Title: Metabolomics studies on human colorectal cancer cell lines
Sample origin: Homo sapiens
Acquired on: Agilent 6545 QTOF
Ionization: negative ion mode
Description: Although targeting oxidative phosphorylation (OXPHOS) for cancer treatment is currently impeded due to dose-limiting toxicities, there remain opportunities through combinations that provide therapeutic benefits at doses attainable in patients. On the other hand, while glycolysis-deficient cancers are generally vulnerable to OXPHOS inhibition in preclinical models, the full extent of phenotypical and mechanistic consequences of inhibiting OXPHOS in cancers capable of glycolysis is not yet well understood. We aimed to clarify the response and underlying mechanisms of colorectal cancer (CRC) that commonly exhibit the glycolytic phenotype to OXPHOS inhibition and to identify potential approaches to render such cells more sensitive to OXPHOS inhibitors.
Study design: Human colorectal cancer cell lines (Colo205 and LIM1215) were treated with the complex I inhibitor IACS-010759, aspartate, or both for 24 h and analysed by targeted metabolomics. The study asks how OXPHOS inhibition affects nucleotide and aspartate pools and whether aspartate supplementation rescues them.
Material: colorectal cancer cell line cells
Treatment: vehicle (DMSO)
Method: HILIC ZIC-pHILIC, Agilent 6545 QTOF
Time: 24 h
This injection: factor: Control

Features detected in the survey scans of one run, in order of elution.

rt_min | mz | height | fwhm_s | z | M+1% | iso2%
2.09 | 471.726 | 9.6e3 | 5 | 3 | 58 | -
2.09 | 199.087 | 8.9e3 | 6 | - | - | -
2.09 | 147.009 | 8.0e3 | 4 | - | - | -
2.09 | 607.087 | 4.8e3 | 9 | - | - | -
2.09 | 334.052 | 4.7e3 | 7 | - | - | -
2.09 | 484.402 | 4.2e3 | 6 | - | - | -
2.09 | 629.121 | 3.6e3 | 8 | - | - | -
2.09 | 416.605 | 3.4e3 | 6 | - | - | -
2.10 | 816.157 | 9.8e3 | 7 | - | - | -
2.10 | 425.587 | 9.6e3 | 4 | - | - | -
2.10 | 721.159 | 9.3e3 | 6 | 1 | 53 | -
2.10 | 725.611 | 9.2e3 | 4 | - | - | -
2.10 | 164.051 | 9.0e3 | 18 | - | - | -
2.10 | 526.571 | 8.9e3 | 5 | - | - | -
2.10 | 449.064 | 8.6e3 | 8 | - | - | -
2.10 | 688.115 | 8.5e3 | 8 | 1 | 49 | -
2.10 | 294.539 | 8.3e3 | 7 | - | - | -
2.10 | 670.103 | 8.2e3 | 8 | - | - | -
2.10 | 316.533 | 8.1e3 | 6 | - | - | -
2.10 | 423.084 | 8.0e3 | 5 | - | - | -
2.10 | 343.055 | 7.9e3 | 7 | - | - | -
2.10 | 304.044 | 7.8e3 | 7 | - | - | -
2.10 | 726.608 | 7.8e3 | 4 | - | - | -
2.10 | 121.030 | 7.4e3 | 12 | - | - | -
2.10 | 376.030 | 7.4e3 | 10 | - | - | -
2.10 | 834.166 | 7.3e3 | 7 | - | - | -
2.10 | 139.003 | 6.7e3 | 6 | - | - | -
2.10 | 345.087 | 6.7e3 | 8 | - | - | -
2.10 | 208.042 | 6.7e3 | 13 | - | - | -
2.10 | 224.038 | 6.5e3 | 5 | - | - | -
2.10 | 281.056 | 6.3e3 | 6 | - | - | -
2.10 | 325.066 | 6.3e3 | 8 | - | - | -
2.10 | 416.581 | 6.2e3 | 4 | - | - | -
2.10 | 271.071 | 6.1e3 | 5 | - | - | -
2.10 | 483.406 | 6.1e3 | 3 | - | - | -
2.10 | 808.640 | 6.0e3 | 5 | - | - | -
2.10 | 206.026 | 5.9e3 | 8 | - | - | -
2.10 | 626.114 | 5.6e3 | 6 | - | - | -
2.10 | 467.073 | 5.6e3 | 11 | - | - | -
2.10 | 725.113 | 5.5e3 | 7 | - | - | -
